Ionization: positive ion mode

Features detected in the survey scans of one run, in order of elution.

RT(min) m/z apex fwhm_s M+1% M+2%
17.20 457.332 1.2e1 4 - -
17.20 149.022 1.1e1 3 - -
17.21 599.525 4.0e1 4 - -
17.21 734.532 1.7e1 3 - -
17.22 614.558 5.1e1 16 - -
17.22 637.642 5.1e1 4 - -
17.22 609.618 4.8e1 6 - -
17.22 385.296 4.4e1 18 - -
17.22 586.521 3.7e1 4 - -
17.22 542.554 2.8e1 3 - -
17.22 158.964 1.3e1 3 - -
17.23 600.534 5.1e1 11 - -
17.23 658.634 4.7e1 7 - -
17.23 714.667 3.3e1 3 - -
17.23 526.424 3.0e1 7 - -
17.23 673.538 1.6e1 4 - -
17.23 407.339 1.6e1 5 - -
17.23 719.703 1.5e1 4 - -
17.23 567.562 5.5e1 5 - -
17.23 647.624 4.7e1 8 - -
17.23 587.525 4.1e1 13 - -
17.23 526.530 4.1e1 4 - -
17.23 692.689 3.9e1 4 - -
17.23 385.287 3.7e1 6 - -
17.23 643.582 3.4e1 9 - -
17.23 521.482 3.2e1 10 - -
17.23 421.333 2.7e1 5 - -
17.23 557.473 2.7e1 6 - -
17.23 570.464 2.7e1 5 - -
17.23 514.526 2.2e1 4 - -
17.23 492.458 2.0e1 6 - -
17.23 124.085 1.6e1 5 - -
17.23 111.018 1.5e1 9 - -
17.24 574.530 5.4e1 4 - -
17.24 626.570 4.8e1 4 - -
17.24 569.578 3.8e1 7 - -
17.24 537.519 3.3e1 10 - -
17.24 675.648 3.3e1 5 - -
17.24 506.463 3.1e1 20 - -
17.24 734.681 1.8e1 4 - -
17.24 497.476 1.7e1 6 - -
17.25 548.517 5.4e1 6 - -
17.25 536.523 5.1e1 5 - -
17.25 559.496 3.3e1 5 - -
17.25 535.502 3.2e1 5 - -
17.25 313.235 3.2e1 5 - -
17.25 498.497 3.1e1 6 - -
17.25 341.270 2.1e1 5 - -
17.26 591.557 4.6e1 7 - -
17.26 522.502 4.5e1 9 - -
17.26 146.979 4.2e1 15 - -
17.26 597.602 3.6e1 6 - -
17.26 415.305 2.4e1 9 - -
17.27 674.657 5.3e1 4 - -
17.27 401.292 4.7e1 5 - -
17.27 553.536 4.6e1 9 - -
17.27 670.629 4.5e1 10 56 -
17.27 661.635 4.3e1 4 - -
17.27 635.622 4.3e1 4 - -
17.27 573.502 4.3e1 3 - -
17.27 633.610 4.1e1 4 - -
17.27 102.129 3.7e1 19 - -
17.27 597.620 3.6e1 8 - -
17.27 625.655 2.8e1 4 - -
17.27 708.708 2.7e1 3 - -
17.27 265.969 2.3e1 5 - -
17.27 597.495 2.3e1 4 - -
17.28 631.593 4.6e1 7 - -
17.28 523.497 3.7e1 4 - -
17.28 441.295 3.3e1 6 - -
17.28 544.483 2.6e1 5 - -
17.28 542.445 2.2e1 3 - -
17.28 742.710 2.1e1 11 - -
17.28 611.510 2.0e1 4 - -
17.28 516.442 1.9e1 4 - -
17.28 399.314 5.3e1 12 - -
17.28 619.592 4.8e1 9 - -
17.28 575.534 3.9e1 4 - -
17.28 736.743 2.4e1 8 - -
17.28 484.486 2.4e1 5 - -
17.28 102.089 2.2e1 10 - -
17.28 583.482 1.7e1 5 - -
17.28 478.438 1.4e1 5 - -
17.29 684.622 3.6e1 5 - -
17.29 599.509 3.3e1 7 - -
17.29 473.361 2.2e1 3 - -
17.29 111.020 1.5e1 8 - -
17.29 796.728 1.0e1 5 - -
17.30 556.577 3.1e1 10 - -
17.30 217.104 3.0e1 6 - -
17.30 494.465 2.6e1 7 - -
17.30 480.448 2.4e1 10 - -
17.30 261.137 2.0e1 4 - -
17.30 685.204 1.9e1 5 - -
17.31 668.614 3.7e1 4 - -
17.31 719.540 3.5e1 9 - -
17.31 544.473 3.0e1 4 - -
17.31 492.445 2.7e1 6 - -
17.31 406.335 2.5e1 4 - -
17.31 703.698 1.7e1 3 - -
17.31 700.222 1.1e1 2 - -
17.32 601.535 4.9e1 13 - -
17.32 642.593 4.3e1 5 - -
17.32 466.423 2.1e1 5 - -
17.32 103.955 1.9e1 4 - -
17.33 600.551 5.1e1 4 - -
17.33 524.516 5.0e1 15 - -
17.33 690.665 4.7e1 5 - -
17.33 677.667 4.1e1 6 - -
17.33 716.695 3.9e1 6 - -
17.34 549.506 3.8e1 5 - -
17.34 313.237 3.3e1 11 - -
17.34 761.598 1.9e1 5 - -
17.34 475.392 1.4e1 6 - -
17.34 704.682 4.2e1 5 - -
17.34 631.587 3.6e1 5 - -
17.34 355.284 3.1e1 10 - -
17.34 158.966 2.1e1 5 - -
17.34 770.724 1.6e1 5 - -
17.35 702.676 4.4e1 6 - -
17.35 661.634 4.3e1 13 - -
17.35 525.521 3.2e1 8 - -
17.35 629.568 3.0e1 5 - -
17.35 528.554 2.6e1 8 - -
17.35 415.287 2.3e1 5 - -
17.35 679.572 1.8e1 4 - -
17.35 692.498 1.4e1 4 - -
17.36 551.526 5.1e1 9 - -
17.36 574.528 5.1e1 13 - -
17.36 589.550 4.9e1 6 - -
17.36 546.490 3.8e1 6 - -
17.36 532.481 3.3e1 10 - -
17.36 487.364 3.2e1 7 - -
17.36 217.109 3.1e1 4 - -
17.36 273.165 2.8e1 4 - -
17.36 736.565 1.0e1 3 - -
17.37 603.557 5.0e1 17 - -
17.37 623.631 4.4e1 3 - -
17.37 686.639 4.3e1 7 - -
17.37 721.558 3.9e1 5 - -
17.37 508.473 3.3e1 6 - -
17.37 498.502 2.9e1 7 - -
17.37 673.633 2.6e1 6 - -
17.37 421.335 2.5e1 6 - -
17.37 476.412 1.4e1 3 - -
17.38 647.631 5.2e1 6 - -
17.38 684.629 3.9e1 7 - -
17.38 533.470 3.6e1 4 - -
17.38 599.517 3.5e1 6 - -
17.38 629.586 3.4e1 5 - -
17.38 641.576 3.0e1 4 - -
17.38 612.537 2.8e1 4 - -
17.38 440.363 1.5e1 6 - -
17.39 565.541 5.0e1 5 - -
17.39 686.650 4.9e1 5 - -
17.39 751.527 4.2e1 8 - -
17.39 600.538 4.2e1 7 - -
17.39 628.570 3.8e1 5 - -
17.39 645.602 3.5e1 5 - -
17.39 514.520 2.1e1 6 - -
17.39 486.490 1.5e1 4 - -
17.39 688.656 4.9e1 4 - -
17.39 651.655 3.9e1 10 - -
17.39 728.686 3.1e1 6 - -
17.40 672.621 5.0e1 6 - -
17.40 614.535 5.0e1 6 - -
17.40 567.576 4.8e1 4 - -
17.40 561.515 4.5e1 10 - -
17.40 670.616 4.4e1 4 - -
17.40 535.497 3.7e1 8 - -
17.40 698.663 2.9e1 6 - -
17.40 477.433 1.7e1 3 - -
17.40 745.736 1.2e1 4 - -
17.41 658.611 5.4e1 3 - -
17.41 597.590 3.9e1 3 - -
17.41 547.498 3.9e1 3 - -
17.41 584.526 3.5e1 4 - -
17.41 643.590 3.1e1 12 - -
17.41 612.629 3.1e1 4 - -
17.41 681.677 2.6e1 3 - -
17.41 129.987 2.4e1 12 - -
17.41 484.386 2.1e1 3 - -
17.41 478.436 2.0e1 4 - -
17.41 410.357 1.6e1 5 - -
17.42 591.555 4.9e1 3 - -
17.42 675.662 3.2e1 7 - -
17.42 265.964 2.9e1 9 - -
17.43 573.505 4.0e1 3 - -
17.43 544.480 2.9e1 8 - -
17.43 527.427 2.2e1 6 - -
17.43 331.211 1.8e1 3 - -
17.43 136.022 1.8e1 13 - -
17.43 493.443 1.6e1 9 - -
17.44 619.593 5.4e1 6 - -
17.44 611.627 5.0e1 5 - -
17.44 635.631 4.6e1 4 - -
17.44 537.515 4.1e1 7 - -
17.44 485.374 1.1e1 4 - -
17.45 694.508 2.5e1 3 - -
17.45 102.091 2.4e1 7 - -
17.45 170.096 1.6e1 10 - -
17.45 792.578 5.0e1 4 71 -
17.45 642.586 4.8e1 3 - -
17.45 520.483 3.8e1 19 - -
17.45 429.320 3.0e1 10 - -
17.45 385.294 2.9e1 6 - -
17.45 528.553 2.7e1 4 - -
17.45 480.444 2.2e1 7 - -
17.45 583.479 1.9e1 4 - -
17.45 516.442 1.4e1 6 - -
17.45 766.522 1.3e1 4 - -
17.46 623.639 4.9e1 4 - -
17.46 640.580 4.6e1 4 - -
17.46 597.619 3.4e1 5 - -
17.46 793.549 2.9e1 4 - -
17.46 496.483 2.8e1 3 - -
17.46 497.483 1.7e1 8 - -
17.47 603.567 5.1e1 5 - -
17.47 663.653 3.9e1 16 - -
17.47 599.530 3.7e1 6 - -
17.47 675.534 2.6e1 5 - -
17.47 341.267 2.3e1 12 - -
17.47 683.621 2.0e1 6 - -
17.47 575.398 1.5e1 6 - -
17.48 575.525 5.3e1 9 - -
17.48 644.618 4.9e1 10 - -
17.48 549.512 4.5e1 6 - -
17.48 763.520 3.4e1 4 - -
17.48 511.496 2.3e1 6 - -
17.48 734.552 1.6e1 4 - -
17.48 394.352 1.5e1 3 - -
17.48 517.354 1.2e1 6 - -
17.49 571.491 3.2e1 6 - -
17.49 682.716 2.1e1 5 - -
17.49 726.664 2.0e1 3 - -
17.50 573.507 4.6e1 13 - -
17.50 521.485 3.6e1 8 - -
17.50 707.699 2.4e1 5 - -
17.50 597.497 2.2e1 3 - -
17.50 505.449 1.8e1 5 - -
17.50 735.749 1.3e1 4 - -
17.50 605.570 5.4e1 4 - -
17.50 581.583 5.0e1 5 - -
17.50 586.522 4.5e1 10 - -
17.50 642.596 4.4e1 3 - -
17.50 587.525 3.9e1 5 - -
17.50 629.567 3.5e1 4 - -
17.50 558.487 3.5e1 5 - -
17.50 506.468 2.9e1 10 - -
17.51 658.629 5.1e1 8 - -
17.51 661.467 4.3e1 3 - -
17.51 691.690 3.9e1 4 - -
17.51 508.486 3.6e1 6 - -
17.51 542.564 2.9e1 10 - -
17.51 732.721 2.6e1 4 - -
17.51 655.594 2.2e1 7 - -
17.51 504.438 1.7e1 4 - -
17.51 754.683 1.6e1 4 - -
17.51 479.422 1.2e1 4 - -
17.52 688.660 5.2e1 6 - -
17.52 522.499 4.2e1 4 - -
17.52 563.533 4.1e1 7 - -
17.52 313.244 3.3e1 7 - -
17.52 559.490 3.2e1 15 - -
17.52 705.698 2.2e1 4 - -
17.53 630.596 5.4e1 4 - -
17.53 637.638 5.0e1 22 - -
17.53 656.613 4.3e1 5 52 -
17.53 628.564 4.1e1 4 - -
17.53 561.512 3.9e1 5 - -
17.53 716.701 3.7e1 4 - -
17.53 677.669 3.6e1 3 - -
17.53 501.397 2.5e1 5 - -
17.53 476.414 1.0e1 4 - -
17.54 652.650 5.4e1 5 - -
17.54 551.532 4.5e1 15 - -
17.54 673.643 2.7e1 8 - -
17.54 527.429 1.6e1 5 - -
17.54 749.547 1.5e1 4 - -
17.54 111.017 1.3e1 8 - -
17.55 588.541 5.3e1 7 - -
17.55 601.543 5.0e1 8 - -
17.55 764.546 4.1e1 8 - -
17.55 512.523 3.1e1 4 - -
17.55 273.166 2.8e1 7 - -
17.55 689.676 2.6e1 4 - -
17.55 728.703 2.6e1 4 - -
17.55 112.084 1.3e1 4 - -
17.55 408.360 1.2e1 3 - -
17.56 633.596 4.7e1 10 - -
17.56 631.590 3.8e1 8 - -
17.56 519.467 3.5e1 7 - -
17.56 694.513 2.9e1 2 - -
17.56 703.559 2.7e1 6 - -
17.56 480.452 2.5e1 6 - -
17.56 473.367 2.2e1 5 - -
17.56 513.417 2.1e1 6 - -
17.56 595.590 5.3e1 4 - -
17.56 510.493 4.4e1 7 - -
17.56 605.563 4.3e1 4 - -
17.56 663.662 4.0e1 6 - -
17.56 663.463 3.6e1 4 - -
17.56 583.588 3.5e1 7 - -
17.56 339.347 1.4e1 6 - -
17.56 440.346 1.2e1 6 - -
17.57 553.554 4.2e1 5 - -
17.57 547.478 3.4e1 4 - -
17.57 487.368 2.8e1 5 - -
17.58 182.192 5.4e1 17 - -
17.58 102.128 4.9e1 12 - -
17.58 672.636 4.7e1 5 - -
17.58 543.457 2.2e1 4 - -
17.58 516.451 2.0e1 3 - -
17.59 718.724 3.0e1 5 - -
17.59 528.542 2.3e1 7 - -
17.59 466.411 1.7e1 4 - -
17.60 313.236 3.6e1 8 - -
17.60 496.484 2.7e1 5 - -
17.60 331.206 2.2e1 9 - -
17.60 135.002 1.6e1 3 - -
17.61 533.473 2.8e1 6 - -
17.61 261.135 1.9e1 15 - -
17.61 505.435 1.6e1 3 - -
17.61 129.989 3.9e1 10 - -
17.61 508.480 3.3e1 5 - -
17.61 415.293 1.7e1 6 - -
17.61 783.735 9.8e0 5 - -
17.62 603.548 4.4e1 4 - -
17.62 613.550 3.7e1 7 - -
17.62 670.621 3.2e1 7 - -
17.62 569.577 2.7e1 8 - -
17.62 415.300 1.8e1 6 - -
17.63 401.295 4.3e1 3 - -
17.63 698.650 3.3e1 5 - -
17.63 492.451 2.9e1 10 - -
17.63 545.476 2.9e1 4 - -
17.63 657.605 2.6e1 8 - -
17.63 371.277 2.6e1 9 - -
17.63 702.860 1.9e1 5 - -
17.63 697.674 1.8e1 4 - -
17.63 834.711 1.0e1 4 - -
17.64 577.540 5.3e1 8 - -
17.64 430.915 4.7e1 7 - -
17.64 585.499 4.6e1 3 - -
17.64 572.504 4.2e1 3 - -
17.64 631.585 3.8e1 4 - -
17.64 512.511 3.6e1 7 - -
17.64 557.473 3.6e1 7 - -
17.64 555.572 3.1e1 5 - -
17.64 469.925 2.9e1 10 - -
17.64 495.461 1.4e1 5 - -
17.65 750.529 5.0e1 13 - -
17.65 665.665 4.2e1 6 - -
17.65 510.504 3.9e1 6 - -
17.65 627.553 3.4e1 8 - -
17.65 498.900 2.4e1 5 - -
17.65 555.449 2.3e1 5 - -
17.65 527.545 1.7e1 7 - -
17.65 485.377 1.6e1 4 - -
17.65 493.452 1.6e1 4 - -
17.65 467.433 1.5e1 3 - -
17.66 702.675 5.0e1 3 - -
17.66 527.522 1.9e1 7 - -
17.67 628.563 5.0e1 4 - -
17.67 551.518 4.4e1 4 - -
17.67 524.519 4.4e1 5 - -
17.67 684.636 3.7e1 4 - -
17.67 643.597 3.6e1 8 - -
17.67 572.516 3.4e1 4 - -
17.67 521.475 3.0e1 6 - -
17.67 362.931 2.8e1 4 - -
17.67 541.544 2.5e1 3 - -
17.67 430.922 3.5e1 5 - -
17.67 326.883 1.3e1 5 - -
17.68 560.512 5.4e1 16 - -
17.68 385.292 3.1e1 6 - -
17.68 740.691 2.2e1 4 - -
17.68 733.716 1.6e1 6 - -
17.68 380.335 1.4e1 5 - -
17.68 693.527 1.2e1 6 - -
17.68 475.394 1.1e1 5 - -
17.69 520.483 3.3e1 4 - -
17.69 497.489 2.3e1 5 - -
17.69 544.486 2.2e1 3 - -
17.69 304.975 2.0e1 12 - -
17.69 498.902 1.8e1 4 - -
17.69 784.721 1.4e1 5 - -
17.70 623.631 5.4e1 3 - -
17.70 614.555 5.3e1 4 - -
17.70 600.547 4.6e1 5 - -
17.70 537.519 3.3e1 7 - -
17.70 542.562 2.9e1 9 - -
17.70 726.689 2.6e1 5 - -
17.70 514.533 2.4e1 3 - -
17.70 487.375 2.1e1 3 - -
17.70 764.511 1.4e1 5 - -
17.71 688.661 5.0e1 11 - -
17.71 586.531 4.4e1 8 - -
17.71 587.517 4.3e1 9 - -
17.71 642.577 4.1e1 4 - -
